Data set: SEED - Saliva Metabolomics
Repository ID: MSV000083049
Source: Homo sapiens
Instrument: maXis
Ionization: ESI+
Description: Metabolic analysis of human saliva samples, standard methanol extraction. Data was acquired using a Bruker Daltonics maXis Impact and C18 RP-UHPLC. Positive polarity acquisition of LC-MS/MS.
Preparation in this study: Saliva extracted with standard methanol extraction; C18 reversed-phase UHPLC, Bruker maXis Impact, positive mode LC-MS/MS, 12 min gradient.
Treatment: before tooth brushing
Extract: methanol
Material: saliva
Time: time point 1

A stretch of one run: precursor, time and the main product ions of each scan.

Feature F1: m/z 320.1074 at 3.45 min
strong (>30%): 246.0356
medium (5-30%): 110.0706 248.0327 150.0229 167.0482 91.0553 136.0739 247.0388 70.0656 199.0351 264.0446 156.0369
weak (<5%): 126.0548 120.0766 195.1078 146.0577 93.0432 201.0385 83.0609 129.1002 173.1116 97.9698 249.0320 225.1051

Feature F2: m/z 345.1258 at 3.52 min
strong (>30%): 178.0315
medium (5-30%): 150.0368 179.0344
weak (<5%): 180.0286 109.0104

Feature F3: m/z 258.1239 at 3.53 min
strong (>30%): 168.0572 131.0719 139.0299 167.0494 238.0988
medium (5-30%): 170.0542 166.0419 132.0797 116.0610 169.0586 151.0302 240.0941 115.0532 141.0267 130.0641 167.0253 239.1005 147.0688
weak (<5%): 182.0420 133.0858 220.0870 171.0563 241.1048 131.0015

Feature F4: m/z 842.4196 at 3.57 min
strong (>30%): 244.1284
medium (5-30%): 389.1801 147.0760 827.4279 245.1319 355.1613 226.1180 828.4267 233.1278 227.1028 664.3629 632.3022 454.2281
weak (<5%): 354.1767 278.1488 614.2896 261.1237 728.3604 70.0659 390.1836

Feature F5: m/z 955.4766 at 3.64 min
strong (>30%): 244.1286
medium (5-30%): 389.1815 355.1589 226.1178 147.0752 245.1321 632.2993 278.1498 857.4157 227.1005 614.2889 390.1860 354.1765
weak (<5%): 372.1854 356.1627 155.0810 70.0656 633.3280 233.1302 662.3154 728.3586 126.0541 615.2838 679.3335 325.1848 565.2977 261.1251 551.2857 680.3218 858.4252 127.0865

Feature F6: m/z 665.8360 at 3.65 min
strong (>30%): 279.1331
medium (5-30%): 136.0750 355.1597 173.0912 226.1180 280.1358 70.0652 454.2289 211.1433 230.1129 227.1006 115.0857 374.2059 455.2289 195.1125 356.1630 183.1486 649.3329 155.0816 389.1809 343.1985 292.1663 389.2184 233.1271 551.2802
weak (<5%): 127.0859 473.2738 120.0814 126.0550 565.2989 198.1228 326.1690 244.1303 182.0803 129.1011 110.0712

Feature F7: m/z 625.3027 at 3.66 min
strong (>30%): 622.0264
medium (5-30%): 623.0288 540.0047 622.3575 279.1322 477.9866
weak (<5%): 136.0762 558.0122 393.9700

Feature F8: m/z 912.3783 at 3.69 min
strong (>30%): 155.0813 226.1188 211.1438 127.0863 240.0980 244.1277 84.0452 86.0966 257.1244 310.2099 283.1384 126.0559 110.0707 242.1296 371.1644 101.0712 252.1353 243.1076 183.1487 508.2855 70.0653 415.2564 146.0921 168.0564 120.0800 129.0658 846.9258 186.0857 195.1126 171.0776 583.2339 323.1719 909.4050 428.1783 266.1144 297.1194

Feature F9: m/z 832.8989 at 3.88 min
strong (>30%): 229.1541 355.1604
medium (5-30%): 583.3057 230.1570 227.1020 244.1291 136.0750 389.1814 70.0655 584.3088 339.2024 356.1645 193.0967 155.0805 446.2041
weak (<5%): 278.1116 233.1270 318.1430 779.4271 221.0922 169.1313 357.2086 566.2822 585.3072 413.1774 101.0696 209.0923 335.1724

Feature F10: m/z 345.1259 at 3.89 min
strong (>30%): 178.0315 150.0366
medium (5-30%): 220.0966 195.0582 179.0349 192.1009 121.0646 152.0519 191.0941
weak (<5%): 149.0589 109.0107 124.0214 119.0723 180.0282

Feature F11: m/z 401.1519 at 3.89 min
strong (>30%): 178.0316
medium (5-30%): 150.0367 179.0339 296.0750 110.0711
weak (<5%): 180.0275 371.2039 192.0471 356.0934 191.0403

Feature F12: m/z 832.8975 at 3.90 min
strong (>30%): 229.1545
medium (5-30%): 136.0745 355.1622 244.1288 583.3077 230.1550 389.1803 227.1006 193.0945 446.1989 86.0962 101.0695 70.0638 155.0807 183.1488 187.1071 199.1078 272.1703 233.1280 318.1418 226.1153 278.1126 335.1707 181.0979 115.0843 830.4443
weak (<5%): 209.0936 327.1673 566.2792 213.0962 195.1137 325.1897 137.0780 120.0805 380.1862 817.4290

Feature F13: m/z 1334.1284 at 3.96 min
strong (>30%): 244.1288 857.4129
medium (5-30%): 389.1813 632.3025 1082.4906 614.2917 858.4124 1083.4937 245.1311 147.0767 886.3681 633.3041 372.1860 354.1764 355.1610 615.2911 1230.6133 390.1843 1084.4941 226.1189
weak (<5%): 887.3725 261.1218 278.1479 1020.4735 859.4156 1231.6141 486.2332

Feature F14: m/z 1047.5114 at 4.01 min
strong (>30%): 244.1286
medium (5-30%): 389.1814 245.1316 147.0761 355.1604 643.3627 226.1186 614.2931 632.3000 390.1826 334.1599 227.1019 211.1437 261.1223 233.1281 221.0764
weak (<5%): 857.4130 615.2897 310.2126 728.3594 278.1494 778.3880 486.2327 372.1857 644.3630 374.2052 680.8257 680.3261 699.2465 354.1765 183.1496 778.8856 136.0757 70.0656 201.1234

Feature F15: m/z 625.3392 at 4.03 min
strong (>30%): 622.0268
medium (5-30%): 623.0291 540.0037 120.0811 477.9866
weak (<5%): 338.2028 558.0139 195.1116 438.2325

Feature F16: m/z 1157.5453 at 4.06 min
strong (>30%): 279.1335 504.2431 226.1184
medium (5-30%): 1082.4938 505.2458 280.1367 389.1832 1083.4962 667.3058 355.1598 886.3681 227.1211 728.3582 877.4460 198.1234
weak (<5%): 1084.5009 668.3093 565.2940 136.0755 887.3755 390.1775 878.4506 183.1476 729.3615

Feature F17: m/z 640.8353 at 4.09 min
strong (>30%): 333.0619
medium (5-30%): 263.1390 334.0647 323.1713
weak (<5%): 264.1439 585.3010 226.1183 533.3074 505.3104 70.0654 335.0616 136.0756

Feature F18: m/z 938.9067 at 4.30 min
strong (>30%): 441.3073 211.1431 231.1690 310.2142 183.1485
medium (5-30%): 699.2441 455.1763 360.1017 584.2220 442.3083 541.2236 340.1496 155.0824 798.3217 245.0768 72.0812 639.1958 359.1712 681.2342 232.1717 212.1462 126.0551 409.1721 244.1228 86.0982 430.2437 936.4644 311.2174 700.2487 233.1284 442.1642 456.1797 195.1164 167.1179 557.2975 799.3117

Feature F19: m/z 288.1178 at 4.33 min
strong (>30%): 214.0450 216.0419
medium (5-30%): 215.0482 167.0487 150.0230 199.0221 162.0488
weak (<5%): 181.9950 169.0469 131.0728 152.0194

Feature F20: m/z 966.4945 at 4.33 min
strong (>30%): 966.4943
medium (5-30%): 344.1637 542.2266 245.0960 560.2346 413.1855 407.2618 707.3107 473.2394
weak (<5%): 376.1858 667.3408 431.1960 623.3392 430.2438 861.4486 260.1973 104.0535 147.1120 543.2316 195.1104 458.2415 345.1685 126.0541 279.1321 414.1933 264.1694 624.3444 474.2412 408.2647 708.3146 570.2881 862.4476 217.0817 316.1674 536.3044 364.1523

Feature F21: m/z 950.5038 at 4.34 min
strong (>30%): 729.3887 438.2316 632.3387 535.2876 730.3925 458.2389 614.3284 318.1451 116.0701 430.2432 940.5114 415.2218 420.2254 226.1204 890.9761 941.0042 557.3041 732.3704 195.1118 472.2239
medium (5-30%): 155.0809 233.1299 876.4614 536.2886 323.1697 126.0550 297.1917 941.5125 331.1769 585.3040 594.3212 240.1681 891.4841 633.3430 843.9609 843.4555

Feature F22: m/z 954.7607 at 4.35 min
strong (>30%): 438.2332 729.3894 430.2426 458.2407 632.3400 535.2838 116.0703 730.3938 614.3292 318.1433 323.1732 331.1777 195.1117 155.0811 341.1823 126.0548 226.1183 557.3020 420.2220 941.0121 167.1172 240.1705 891.9813 527.3171 536.2858 940.5058 268.1666 459.2416 470.2978 891.4760 233.1273 877.4586 662.8646
medium (5-30%): 594.3202 212.1051 732.3745

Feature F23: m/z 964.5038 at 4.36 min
strong (>30%): 376.1844 473.2380 667.3424 570.2911 861.4478 474.2403 195.1125 323.1703
medium (5-30%): 862.4476 279.1338 155.0829 503.7795 167.1166 126.0549 400.2090 702.3577 302.1508 430.2428 70.0660 264.1705 504.2825 377.1846 668.3466 212.1021 359.1692 710.0435 331.1769 571.2925 458.2397 774.7397 212.1395 449.2365 664.8547 448.7330 561.2883 438.2328

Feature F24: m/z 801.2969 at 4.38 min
strong (>30%): 401.1519 178.0318
medium (5-30%): 402.1553 370.1099 310.0890 312.1045 403.1511 179.0344 209.0741 207.0587
weak (<5%): 371.1128

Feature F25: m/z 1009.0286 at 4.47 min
strong (>30%): 279.1337
medium (5-30%): 850.4433 940.5129 983.0229 302.1490 982.5191 941.0125 280.1363 941.5147 702.3610 662.3627 851.4460 662.8669 126.0546 195.1118 843.4557 274.1545 331.1745 323.1685 155.0806 885.9743 843.9567 942.0092 70.0657 575.2994 544.2721 217.1344 885.4663 983.5272 934.4928 474.2542 318.1424 835.4336 663.3611
weak (<5%): 506.6138 401.2153

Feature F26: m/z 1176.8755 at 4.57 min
strong (>30%): 729.3921 438.2338 535.2877 632.3387 730.3937
medium (5-30%): 614.3293 195.1128 323.1709 876.4603 420.2231 341.1817 1024.5262 536.2883 339.2025 264.1700 226.1184 439.2355 167.1175 661.3639 633.3412 681.8588 662.3650 731.3979 557.3094 615.3306 126.0545 517.2767 268.1648 732.3742 155.0813 877.4655 116.0706 941.0143 1025.5275 662.8651 585.3053

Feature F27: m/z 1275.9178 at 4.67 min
strong (>30%): 729.3903 696.3702 535.2864 438.2342 1121.9185 730.3934 1121.5879 632.3396
medium (5-30%): 1122.2557 697.3742 1122.5895 614.3264 1024.5244 1018.5314 195.1128 536.2896 1121.2506 860.9459 860.4444 439.2377 702.3599 633.3414 302.1502 731.3930 1056.8843 126.0547 811.4113 876.4613 1057.2267 1057.5563 810.9125 662.3607 1114.2594 861.4484 1025.5233 341.1816

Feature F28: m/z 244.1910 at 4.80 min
strong (>30%): 168.0571
medium (5-30%): 170.0545 116.0619 151.0311 115.0547 169.0595 153.0331
weak (<5%): 117.0640 133.0856

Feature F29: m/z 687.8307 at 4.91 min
strong (>30%): 550.5167
medium (5-30%): 551.5202 129.1016 173.1278 532.5049 283.1764 226.1168 110.0705 308.2986 84.0816 213.1616 135.0027 159.0877 104.0544 188.0709 221.1360

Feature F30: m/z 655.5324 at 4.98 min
strong (>30%): 136.0756
medium (5-30%): 110.0704 133.0594 248.0888 231.0614 275.1271 87.0545 466.7155 588.7791 202.1106 588.2773 258.1006 251.1013 120.0804 466.2221 137.0796 86.0976 129.1020 173.0906 247.1328 91.0556 140.0669 217.1353
weak (<5%): 365.1440 237.1311 259.1096 452.2228 202.0838 173.0577 187.1442 166.0580 269.1616 88.0390 119.0470 127.0483 539.2597
